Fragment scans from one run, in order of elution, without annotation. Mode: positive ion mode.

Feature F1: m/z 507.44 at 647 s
strong (>30%): 507.44
weak (<5%): 507.82 507.68 507.56 507.32 505.52 505.43 504.82 492.55 371.16 284.34 256.30 242.92 166.98

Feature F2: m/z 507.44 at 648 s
strong (>30%): 507.44
weak (<5%): 507.81 507.34 505.54 505.40 505.32 505.28 492.53 460.16 405.15 371.16 329.24 270.32 226.95

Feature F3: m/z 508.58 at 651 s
strong (>30%): 508.58
medium (5-30%): 508.44
weak (<5%): 508.36 506.64 505.35 493.55 469.36 441.30 439.15 371.16 306.90 270.32 256.30 226.95

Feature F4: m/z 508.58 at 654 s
strong (>30%): 508.58
medium (5-30%): 508.44 505.49 371.17
weak (<5%): 506.56 439.14 391.52 302.98 284.28 258.30 257.27 256.29 240.26 226.95

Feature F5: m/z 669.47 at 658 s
strong (>30%): 669.46
medium (5-30%): 669.66 669.57 667.39 566.90 498.91 430.92 362.93 283.26 226.95 158.96
weak (<5%): 640.95 635.40 349.27

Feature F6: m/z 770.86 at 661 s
strong (>30%): 498.90 430.91 226.95 158.97
medium (5-30%): 770.99 770.84 767.48 702.85 634.88 566.89 521.47 498.99 432.92 362.93

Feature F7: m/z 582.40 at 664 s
strong (>30%): 582.41
medium (5-30%): 582.61 580.64 579.51 578.58 444.86 430.91 413.30 379.91 282.31 226.95 207.09 158.97 106.95

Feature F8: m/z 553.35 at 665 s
strong (>30%): 498.28 497.28
medium (5-30%): 553.39 551.63 551.35 550.63 515.30 499.29 441.22 216.92
weak (<5%): 553.61 499.54 442.22 298.34

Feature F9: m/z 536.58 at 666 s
strong (>30%): 536.57
medium (5-30%): 534.83 534.57 533.84 533.45 533.38 453.80 343.82 336.93 313.33 284.29 268.97 254.30 226.95

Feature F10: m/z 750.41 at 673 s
strong (>30%): 709.38
medium (5-30%): 747.85 747.34 746.85 712.38 711.37 710.38 701.02 584.89 574.52 488.85 428.31 371.16 226.95

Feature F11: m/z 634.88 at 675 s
strong (>30%): 430.92 362.93 226.95
medium (5-30%): 632.51 632.45 499.90 498.90 482.53 294.94 181.12 158.96
weak (<5%): 254.16 232.89 214.15

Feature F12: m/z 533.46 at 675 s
strong (>30%): 533.46 226.95
medium (5-30%): 533.83 533.56 531.55 531.37 530.53 469.39 284.29 243.94 235.01 215.99 184.90 158.96

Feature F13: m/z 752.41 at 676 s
strong (>30%): 712.38 711.39 710.39 709.38 226.95
medium (5-30%): 749.53 713.40 687.73 494.56 432.93 379.91 219.09 207.60 158.97

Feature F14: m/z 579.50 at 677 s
strong (>30%): 579.49
medium (5-30%): 577.48 576.41 536.58 492.55 469.37 445.90 443.36 431.92 310.91 254.29 244.97 158.97 142.94

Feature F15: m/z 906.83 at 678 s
strong (>30%): 770.84 226.95
medium (5-30%): 906.51 838.83 702.86 634.87 566.89 523.60 498.90 431.93 430.91 362.92 294.94 158.96

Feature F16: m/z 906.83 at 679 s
strong (>30%): 770.85 634.87 566.89 362.93 226.95
medium (5-30%): 906.83 904.66 838.84 703.87 702.92 702.86 522.60 498.89 430.91

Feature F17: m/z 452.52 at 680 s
strong (>30%): 452.52
medium (5-30%): 452.81 452.31 449.19 385.19 383.18 382.16 297.38 284.32 261.02 259.03 255.98 249.00 212.23

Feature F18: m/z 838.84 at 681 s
strong (>30%): 566.89 430.92 362.92 226.95
medium (5-30%): 770.86 702.86 634.87 567.90 498.90 431.92 244.94 229.15 227.95 158.96

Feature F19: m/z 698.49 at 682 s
strong (>30%): 698.48
medium (5-30%): 696.51 566.89 498.90 430.91 362.92 311.29 226.95 158.96
weak (<5%): 698.68 694.93 664.93 634.88 227.96

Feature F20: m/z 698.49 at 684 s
strong (>30%): 698.49
medium (5-30%): 566.89 430.91 362.93 226.95 158.97
weak (<5%): 698.58 696.52 696.00 694.43 661.44 659.42 634.88 498.90

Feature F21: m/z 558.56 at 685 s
strong (>30%): 558.56
medium (5-30%): 556.55 556.36 555.85 555.59 513.39 493.38 430.91 427.14 420.89 352.90 249.15 226.95 158.97

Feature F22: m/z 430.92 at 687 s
strong (>30%): 226.95
medium (5-30%): 431.27 429.36 429.32 428.31 428.26 362.93 227.96 159.96 158.96 112.73 91.04 72.39 55.36

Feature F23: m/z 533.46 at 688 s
strong (>30%): 533.45
medium (5-30%): 533.35 489.42 226.95
weak (<5%): 531.53 531.38 530.53 488.77 398.37 362.94 353.14 352.36 284.29 158.96

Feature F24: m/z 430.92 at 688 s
strong (>30%): 226.95
medium (5-30%): 431.24 429.32 428.76 428.32 371.20 362.93 228.96 227.95 184.89 158.96 112.96
weak (<5%): 149.02 75.39

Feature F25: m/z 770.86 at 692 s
strong (>30%): 566.89 430.91 226.95
medium (5-30%): 770.83 702.86 669.95 634.87 498.90 432.96 362.92 286.14 226.84 158.96 45.92

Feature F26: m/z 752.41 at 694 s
strong (>30%): 711.38 710.38 709.38 226.95
medium (5-30%): 752.53 750.52 749.51 713.38 712.38 478.67 398.87 398.24 349.19 230.93

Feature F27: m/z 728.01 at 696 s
strong (>30%): 686.43 685.43
medium (5-30%): 728.01 727.95 727.75 725.04 724.85 687.44 625.50 524.83 430.92 320.86 311.94 226.95

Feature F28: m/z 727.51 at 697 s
strong (>30%): 686.44 685.43
medium (5-30%): 727.50 687.44
weak (<5%): 688.44 226.95

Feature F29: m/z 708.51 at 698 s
strong (>30%): 708.51 664.46 663.46 607.39 552.33 551.33 496.27 495.27 439.21
medium (5-30%): 665.46 553.33 383.14 362.92 226.95

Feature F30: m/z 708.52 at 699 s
strong (>30%): 708.51 663.45 551.33 495.27
medium (5-30%): 665.46 664.45 608.40 607.39 553.33 552.33 496.27 440.20 439.20 226.95

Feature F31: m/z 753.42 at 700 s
strong (>30%): 711.39 709.38 686.44 685.43
medium (5-30%): 712.38 710.38 687.44 685.57 568.29 498.91 447.90 362.93 320.86 226.95

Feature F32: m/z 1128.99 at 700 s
strong (>30%): 466.54
medium (5-30%): 1128.98 976.81 790.05 597.38 469.34 468.54 467.54 430.92 379.91 228.96 227.95 226.95 158.97

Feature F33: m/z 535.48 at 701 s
strong (>30%): 535.47
weak (<5%): 533.45

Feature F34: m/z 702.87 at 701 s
strong (>30%): 699.49 698.99 566.89 430.92 226.95
medium (5-30%): 702.85 663.44 551.32 536.47 498.90 495.26 362.93 294.94 158.97

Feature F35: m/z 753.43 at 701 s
strong (>30%): 686.44 685.43
medium (5-30%): 753.42 751.54 711.38 710.38 709.38 688.45 687.43 683.57 663.30 430.91 226.95 158.96

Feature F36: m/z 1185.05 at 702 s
strong (>30%): 523.60 522.59
medium (5-30%): 1185.05 704.42 702.89 685.43 642.44 536.47 535.46 524.60 430.91 351.77 226.95 163.08

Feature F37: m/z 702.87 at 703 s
strong (>30%): 498.90 430.91 226.95
medium (5-30%): 699.49 698.99 663.45 633.43 566.89 535.47 495.27 364.92 362.92 294.94 158.96

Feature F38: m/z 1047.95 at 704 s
strong (>30%): 536.47 535.47
medium (5-30%): 537.48
weak (<5%): 226.95

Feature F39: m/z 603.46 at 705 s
strong (>30%): 536.47 535.47
medium (5-30%): 603.41 601.46 537.48 520.61 396.91 284.29
weak (<5%): 501.30 430.91 362.93 335.16 262.99 191.03

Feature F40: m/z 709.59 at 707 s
strong (>30%): 709.58 427.33
medium (5-30%): 709.51 665.46 664.46 663.45 551.32 496.27 495.27 439.20 428.33
weak (<5%): 707.60 607.39 552.33

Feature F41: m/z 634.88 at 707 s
strong (>30%): 430.91 362.93 226.95 158.96
medium (5-30%): 634.69 632.52 498.90 431.91 364.94 363.92 303.19 297.60 294.94 268.30

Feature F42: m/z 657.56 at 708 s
strong (>30%): 657.55 401.31
medium (5-30%): 655.69 654.68 510.34 430.92 404.93 402.32 377.27 320.86 184.89 122.10 117.09 94.06

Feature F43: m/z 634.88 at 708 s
strong (>30%): 430.91 362.93 226.95 158.96
medium (5-30%): 632.51 631.60 631.46 620.66 598.40 566.89 482.53 431.93 363.93 161.02

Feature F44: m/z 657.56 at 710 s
strong (>30%): 657.55
medium (5-30%): 657.37 553.40 524.83 494.56 477.81 401.31 387.29 373.28 362.31 252.91 252.87 158.96 73.31

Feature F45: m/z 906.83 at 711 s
strong (>30%): 770.85 430.91 362.92 226.95
medium (5-30%): 906.82 904.58 771.85 702.85 634.88 566.89 431.91 363.93 294.94 237.01

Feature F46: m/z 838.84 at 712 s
strong (>30%): 702.86 634.87 566.89 430.91 226.95 158.96
medium (5-30%): 775.56 770.85 704.86 703.87 498.90 362.93 173.08 72.19

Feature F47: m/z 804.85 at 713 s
strong (>30%): 430.92 362.92 226.95 146.12
medium (5-30%): 634.87 566.89 557.49 530.84 506.96 498.89 294.94 218.92 158.96 146.45

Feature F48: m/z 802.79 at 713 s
strong (>30%): 226.95
medium (5-30%): 702.87 634.87 522.60 498.90 476.26 362.92 279.19 178.41 158.96 146.12 138.96 138.12 100.11

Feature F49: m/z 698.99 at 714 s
strong (>30%): 698.98 566.89 430.91 362.93 226.95
medium (5-30%): 694.50 661.45 570.58 499.90 498.89 436.27 364.95 158.96 67.40

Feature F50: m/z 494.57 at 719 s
strong (>30%): 494.57
medium (5-30%): 226.95
weak (<5%): 494.46 494.41 494.18 492.55 492.48 491.45 487.33 443.83 270.32 242.29 240.26 158.96

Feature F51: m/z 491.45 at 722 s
strong (>30%): 491.44 489.43
medium (5-30%): 489.32 489.29 488.84 488.33 471.36 425.14 357.14 320.55 270.32 242.29 226.95 219.00

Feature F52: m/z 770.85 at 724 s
strong (>30%): 498.90 362.93 226.95
medium (5-30%): 702.86 636.89 634.87 566.88 515.37 499.90 430.91 363.01 294.94 227.95 158.96

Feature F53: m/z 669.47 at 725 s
strong (>30%): 629.37 362.93 226.95
medium (5-30%): 669.67 669.62 669.47 667.40 630.37 498.90 430.92 311.29 215.11 158.96 100.61

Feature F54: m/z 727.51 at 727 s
strong (>30%): 686.44 685.44
medium (5-30%): 687.44
weak (<5%): 727.51 688.44 158.96

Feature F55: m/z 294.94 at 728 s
strong (>30%): 226.95 158.96
medium (5-30%): 295.24 295.18 293.24 237.07 229.08 160.97 160.13 158.31 156.99 142.12 110.06 95.59

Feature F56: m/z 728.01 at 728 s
strong (>30%): 686.44 685.43
medium (5-30%): 728.01 687.44
weak (<5%): 688.45 662.43 524.83 226.96

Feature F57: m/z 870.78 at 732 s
strong (>30%): 226.95
medium (5-30%): 870.66 868.69 867.57 634.87 566.89 464.30 430.91 404.14 362.93 288.95 288.92 227.95 158.96

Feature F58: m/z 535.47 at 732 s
strong (>30%): 535.47
medium (5-30%): 226.95
weak (<5%): 533.55 533.33 532.86 532.55 430.91 367.17 362.92 304.40 301.17 284.30 282.31 125.34

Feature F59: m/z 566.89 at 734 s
strong (>30%): 430.91 362.93 226.95 158.96
medium (5-30%): 567.28 566.62 566.56 564.61 522.55 432.91 363.93 294.94 227.95 160.96

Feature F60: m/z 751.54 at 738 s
strong (>30%): 751.53
medium (5-30%): 749.51 747.85 711.38 710.39 709.38 497.31 496.29 495.29 473.33 430.90 409.20 313.28 226.95

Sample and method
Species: Cyanobacteria
Mass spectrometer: maXis
Preparation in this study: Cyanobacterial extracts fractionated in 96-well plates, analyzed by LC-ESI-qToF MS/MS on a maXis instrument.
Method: LC-ESI-qToF MS/MS, maXis
Title: Cyanobacteria
